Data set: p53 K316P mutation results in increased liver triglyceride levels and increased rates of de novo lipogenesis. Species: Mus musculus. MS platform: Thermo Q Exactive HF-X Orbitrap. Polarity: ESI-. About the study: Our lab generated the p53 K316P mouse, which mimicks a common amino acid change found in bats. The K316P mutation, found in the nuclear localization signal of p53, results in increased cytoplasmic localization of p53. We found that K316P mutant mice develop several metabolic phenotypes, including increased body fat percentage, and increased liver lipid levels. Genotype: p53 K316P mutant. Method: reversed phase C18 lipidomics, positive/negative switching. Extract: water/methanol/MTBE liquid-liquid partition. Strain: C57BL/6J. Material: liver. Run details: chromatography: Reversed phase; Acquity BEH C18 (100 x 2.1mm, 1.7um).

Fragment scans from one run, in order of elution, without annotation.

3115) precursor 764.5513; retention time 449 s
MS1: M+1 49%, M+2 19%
{"peak_mz": [764.5500, 60.9951, 705.5006, 60.9921, 269.9750, 489.0797, 510.9368, 293.1189, 293.0806],
 "h": [1000, 172, 99, 91, 85, 83, 77, 76, 72]}

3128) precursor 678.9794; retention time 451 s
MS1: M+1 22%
{"peak_mz": [166.9921, 60.9918, 302.1845, 135.0580, 322.0068, 84.9858, 486.7910, 154.9018, 97.8586, 66.0298],
 "h": [1000, 241, 162, 124, 120, 120, 118, 117, 116, 111]}

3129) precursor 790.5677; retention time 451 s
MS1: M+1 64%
{"peak_mz": [60.9913, 790.5669, 324.3721, 439.1671, 571.8949],
 "h": [1000, 845, 432, 395, 395]}

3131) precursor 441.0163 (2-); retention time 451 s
{"peak_mz": [441.0173, 215.6817, 96.9589, 61.4407, 184.4106, 60.8175],
 "h": [1000, 290, 70, 51, 50, 42]}

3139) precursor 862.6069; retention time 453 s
{"peak_mz": [217.1579, 213.0129, 389.6723, 307.2831, 643.1580, 259.1421, 62.9669, 65.8871],
 "h": [1000, 865, 566, 527, 497, 446, 442, 441]}

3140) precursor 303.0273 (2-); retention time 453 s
{"peak_mz": [257.0208, 282.9812, 216.9899, 60.9978, 254.9859, 262.9939, 242.9869, 60.9946, 72.2011, 148.1872, 79.9560, 123.3946, 102.6306, 59.3311, 154.2468, 100.7728, 102.1644, 111.8993],
 "h": [1000, 442, 366, 226, 214, 181, 172, 170, 142, 134, 127, 126, 124, 120, 119, 116, 109, 107]}

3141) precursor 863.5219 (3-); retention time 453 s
{"peak_mz": [217.3420, 435.0249, 629.0429],
 "h": [1000, 549, 461]}

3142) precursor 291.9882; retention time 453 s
{"peak_mz": [228.0251, 291.9872, 228.0507, 60.9902, 74.9770, 129.1341, 77.9641],
 "h": [1000, 978, 49, 43, 26, 24, 24]}

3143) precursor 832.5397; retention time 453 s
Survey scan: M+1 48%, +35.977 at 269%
{"peak_mz": [60.9870, 302.2380, 62.0503, 280.7034, 691.1761, 325.3434, 193.7671, 757.7189, 123.0766, 64.9030],
 "h": [1000, 754, 553, 518, 517, 500, 480, 475, 455, 423]}

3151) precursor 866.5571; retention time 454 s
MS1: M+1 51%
{"peak_mz": [60.9884, 633.8367, 850.3116, 504.6548, 422.8939],
 "h": [1000, 671, 521, 505, 500]}

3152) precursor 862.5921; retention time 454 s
{"peak_mz": [213.0146, 60.9873, 144.9219],
 "h": [1000, 937, 466]}

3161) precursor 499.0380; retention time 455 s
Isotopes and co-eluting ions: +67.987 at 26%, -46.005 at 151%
{"peak_mz": [453.0312, 195.8093, 213.0159, 124.8933, 416.3786, 204.1106],
 "h": [1000, 152, 130, 122, 120, 118]}

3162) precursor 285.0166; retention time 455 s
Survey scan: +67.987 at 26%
{"peak_mz": [257.0214, 264.9906, 244.9840, 216.9891, 178.9926, 96.9809, 102.9628],
 "h": [1000, 305, 254, 184, 95, 77, 63]}

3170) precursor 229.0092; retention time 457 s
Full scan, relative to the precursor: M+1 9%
{"peak_mz": [229.0090],
 "h": [1000]}

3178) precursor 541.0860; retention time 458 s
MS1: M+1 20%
{"peak_mz": [497.0970, 213.0139, 217.0443, 195.0230, 302.1915, 248.7627],
 "h": [1000, 865, 317, 120, 100, 82]}

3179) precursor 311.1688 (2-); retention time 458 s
{"peak_mz": [311.1688, 183.0113, 290.9831, 218.9572, 250.9927, 270.9986, 184.0192, 60.6377, 125.8595, 198.0360, 116.0990, 53.3870, 87.4088, 56.0595, 108.8380, 82.1793],
 "h": [1000, 95, 71, 32, 22, 22, 15, 14, 12, 11, 11, 11, 11, 10, 10, 9]}

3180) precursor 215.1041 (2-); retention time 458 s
{"peak_mz": [194.9868, 166.9916, 125.8720, 128.9942, 60.9908, 122.8931, 186.8968, 167.0092, 195.0058, 115.0112, 112.9848, 113.7421, 78.7639, 188.6161, 66.3181, 231.4928, 80.6112],
 "h": [1000, 548, 375, 338, 308, 293, 214, 179, 171, 131, 130, 129, 127, 124, 121, 120, 109]}

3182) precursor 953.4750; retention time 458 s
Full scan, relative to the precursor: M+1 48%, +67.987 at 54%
{"peak_mz": [302.1909, 279.2340, 648.7225, 256.1600, 254.7697, 537.1123],
 "h": [1000, 745, 693, 641, 591, 585]}

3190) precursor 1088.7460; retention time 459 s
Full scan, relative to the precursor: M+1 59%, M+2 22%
{"peak_mz": [197.1289, 143.1178, 218.9503, 155.0820, 256.2016, 186.1254, 893.6050, 1088.7391, 144.1017, 101.0707, 157.1327, 190.2225, 113.0729, 282.1833],
 "h": [1000, 807, 633, 552, 452, 432, 409, 391, 332, 276, 271, 254, 241, 241]}

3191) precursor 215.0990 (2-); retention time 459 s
{"peak_mz": [194.9869, 166.9913, 122.8931, 125.8718, 195.0067, 60.8275, 128.9954, 50.9915, 99.0947, 67.6711, 147.0054, 231.7423, 219.8728, 164.7516],
 "h": [1000, 646, 420, 362, 332, 254, 159, 149, 144, 141, 136, 134, 121, 119]}

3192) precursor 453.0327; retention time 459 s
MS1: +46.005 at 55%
{"peak_mz": [453.0340, 213.0145, 143.0105, 392.9798, 314.7680, 60.9518],
 "h": [1000, 455, 220, 60, 60, 56]}

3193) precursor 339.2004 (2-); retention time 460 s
{"peak_mz": [339.1998, 183.0109, 318.9814, 60.9915, 278.9850, 290.9855, 71.0623, 212.9975, 299.3087, 95.1366, 270.3907, 56.4532],
 "h": [1000, 87, 87, 62, 46, 45, 31, 29, 28, 28, 26, 21]}

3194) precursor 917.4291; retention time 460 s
{"peak_mz": [78.9581, 904.3702, 237.0973, 698.6504, 132.1443, 269.2090, 75.8895, 158.0431, 89.0877, 153.0180, 69.0819],
 "h": [1000, 764, 730, 721, 659, 653, 641, 631, 609, 546, 537]}

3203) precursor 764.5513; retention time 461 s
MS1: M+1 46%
{"peak_mz": [764.5485, 706.0535, 60.9952, 652.3816, 445.9384, 485.9135],
 "h": [1000, 332, 288, 253, 249, 222]}

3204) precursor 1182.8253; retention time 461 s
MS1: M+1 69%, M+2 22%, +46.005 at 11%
{"peak_mz": [155.0814, 663.5313, 404.9154, 210.9137, 101.8556, 102.1202],
 "h": [1000, 813, 692, 673, 627, 618]}

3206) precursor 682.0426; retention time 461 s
{"peak_mz": [453.0325, 213.0128, 60.9862, 143.8528, 60.9891, 81.0123, 52.0104],
 "h": [1000, 912, 889, 740, 675, 614, 496]}

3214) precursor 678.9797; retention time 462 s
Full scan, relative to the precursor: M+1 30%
{"peak_mz": [166.9921, 60.9915, 314.9858, 601.7455, 678.9787, 191.1895],
 "h": [1000, 406, 323, 162, 149, 136]}

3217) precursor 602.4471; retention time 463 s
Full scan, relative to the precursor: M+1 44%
{"peak_mz": [350.2368, 215.1064, 602.4438, 60.9078, 336.2228, 275.8484, 96.9343, 490.7568],
 "h": [1000, 379, 151, 97, 69, 58, 54, 52]}

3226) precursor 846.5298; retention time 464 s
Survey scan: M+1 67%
{"peak_mz": [60.9912, 301.2160, 698.1976, 552.2718, 589.4529, 116.0546, 281.2224, 59.9176],
 "h": [1000, 597, 540, 524, 504, 456, 432, 392]}

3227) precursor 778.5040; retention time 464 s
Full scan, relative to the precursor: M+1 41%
{"peak_mz": [60.9925, 354.2209, 255.2330, 434.3000],
 "h": [1000, 682, 665, 595]}

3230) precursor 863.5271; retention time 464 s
{"peak_mz": [213.0141, 60.9880, 302.2379, 467.8967, 117.0455],
 "h": [1000, 809, 700, 371, 323]}

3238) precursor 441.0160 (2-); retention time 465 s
{"peak_mz": [441.0172, 217.1649, 96.9592, 60.7055, 400.9890, 380.9756, 223.5085, 117.4722, 59.0562, 97.8385, 165.8881, 66.2525, 328.8427, 267.5399, 131.1877, 130.8250],
 "h": [1000, 179, 90, 58, 53, 47, 47, 45, 45, 44, 44, 43, 42, 41, 41, 40]}

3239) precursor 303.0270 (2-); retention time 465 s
{"peak_mz": [257.0218, 282.9815, 216.9897, 218.9439, 262.9927, 254.9859, 60.6393, 242.9875, 218.9211, 66.3321, 245.3606, 127.5672, 123.6706, 160.0222, 187.4702, 104.6495, 72.7105],
 "h": [1000, 355, 279, 278, 195, 160, 147, 141, 126, 115, 112, 109, 109, 102, 97, 95, 91]}

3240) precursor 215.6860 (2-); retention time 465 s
{"peak_mz": [125.8722, 194.9872, 166.9924, 60.9258, 157.8621, 128.9954, 170.8687, 154.2066, 65.9365, 90.3001, 125.5032],
 "h": [1000, 687, 470, 419, 416, 241, 237, 194, 189, 171, 160]}

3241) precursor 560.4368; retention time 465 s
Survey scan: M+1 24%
{"peak_mz": [560.4380, 60.9921, 275.8672, 63.8986, 267.8159, 254.9306],
 "h": [1000, 183, 102, 102, 101, 97]}

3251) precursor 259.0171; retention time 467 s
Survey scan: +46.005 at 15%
{"peak_mz": [259.0172, 213.0141, 143.0106, 239.0144, 192.9887, 211.0154, 163.0168, 257.0041, 218.9866, 238.9887, 217.9168, 231.0262, 214.0177, 189.0164, 154.9921, 60.9895],
 "h": [1000, 263, 99, 58, 27, 25, 21, 20, 17, 15, 12, 11, 10, 10, 9, 9]}

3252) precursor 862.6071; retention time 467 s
{"peak_mz": [213.0142, 60.9930, 134.1264, 616.1545, 432.4756, 629.1415],
 "h": [1000, 583, 351, 346, 332, 318]}

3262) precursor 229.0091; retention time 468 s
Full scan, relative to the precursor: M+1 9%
{"peak_mz": [229.0091],
 "h": [1000]}

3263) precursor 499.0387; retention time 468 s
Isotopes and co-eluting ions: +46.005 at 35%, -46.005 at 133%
{"peak_mz": [453.0333, 60.9994, 213.0134, 349.3341, 322.7991, 71.9449],
 "h": [1000, 328, 196, 134, 124, 114]}

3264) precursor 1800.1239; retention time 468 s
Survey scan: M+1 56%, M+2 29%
{"peak_mz": [713.2026, 1404.7550, 162.0796, 565.6281, 761.5862],
 "h": [1000, 627, 621, 620, 559]}

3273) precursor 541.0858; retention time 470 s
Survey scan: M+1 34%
{"peak_mz": [497.0953, 213.0141, 217.0451, 195.0239, 401.4812, 50.9139, 73.9586, 52.9504],
 "h": [1000, 718, 223, 102, 63, 62, 59, 51]}

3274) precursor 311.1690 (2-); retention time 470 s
{"peak_mz": [311.1686, 183.0114, 290.9830, 60.9912, 270.9995, 184.0194, 244.9844, 262.9909, 323.0116, 171.5830, 90.4816, 166.6804, 99.9085, 218.5836, 98.9545, 178.0096],
 "h": [1000, 107, 78, 34, 23, 18, 17, 15, 15, 14, 13, 13, 11, 11, 11, 11]}

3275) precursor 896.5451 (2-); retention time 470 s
{"peak_mz": [929.8131, 244.0551, 528.8837, 67.3906, 120.3966, 74.4412, 95.6788, 149.0813],
 "h": [1000, 957, 937, 886, 881, 810, 801, 767]}

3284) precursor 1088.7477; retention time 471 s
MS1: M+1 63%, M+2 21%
{"peak_mz": [155.0821, 197.1296, 101.0709, 256.2018, 893.6158, 1088.7422, 302.2363, 532.9518, 787.7668, 186.1243],
 "h": [1000, 995, 572, 544, 467, 449, 394, 343, 333, 310]}

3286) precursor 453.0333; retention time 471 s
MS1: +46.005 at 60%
{"peak_mz": [453.0353, 213.0140, 143.0107, 60.9911, 192.8769, 192.8989, 238.9873, 231.0246],
 "h": [1000, 461, 265, 152, 80, 67, 66, 61]}

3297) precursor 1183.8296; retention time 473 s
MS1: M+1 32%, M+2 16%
{"peak_mz": [197.1300, 1038.9944, 283.8773, 708.1273, 164.0913],
 "h": [1000, 681, 647, 560, 513]}

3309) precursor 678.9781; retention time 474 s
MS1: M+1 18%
{"peak_mz": [166.9916, 218.9614, 167.0073, 314.9864, 678.9748, 56.0573],
 "h": [1000, 244, 143, 139, 117, 86]}

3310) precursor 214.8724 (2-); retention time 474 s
{"peak_mz": [194.9873, 166.9917, 122.8926, 125.8720, 195.0052, 128.9945, 186.8968, 218.9494, 116.9945, 60.6394, 218.9697, 153.1275, 186.9975, 120.8920, 128.3416, 51.1298, 61.4503, 55.3227, 151.5411],
 "h": [1000, 642, 392, 309, 268, 257, 228, 222, 207, 195, 184, 168, 163, 151, 132, 127, 122, 119, 118]}

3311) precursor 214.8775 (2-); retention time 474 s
{"peak_mz": [194.9870, 166.9927, 122.8933, 128.9945, 125.8727, 218.9406, 195.0056, 186.8971, 197.1183, 60.6377, 218.9631, 157.8635, 167.0069, 116.9946, 188.0601, 181.0280, 57.9926],
 "h": [1000, 661, 466, 340, 263, 241, 235, 225, 177, 176, 144, 137, 132, 129, 127, 124, 105]}

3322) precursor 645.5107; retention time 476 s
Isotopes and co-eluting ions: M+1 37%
{"peak_mz": [59.0129, 60.9899, 302.1927, 645.5060, 307.3723, 616.0933, 150.9735, 166.9281],
 "h": [1000, 476, 385, 345, 312, 228, 215, 214]}

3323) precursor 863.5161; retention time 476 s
{"peak_mz": [302.1899, 213.0140, 60.9876, 503.2597, 389.4768, 64.9803, 308.2221, 117.9767],
 "h": [1000, 921, 687, 439, 435, 409, 408, 364]}
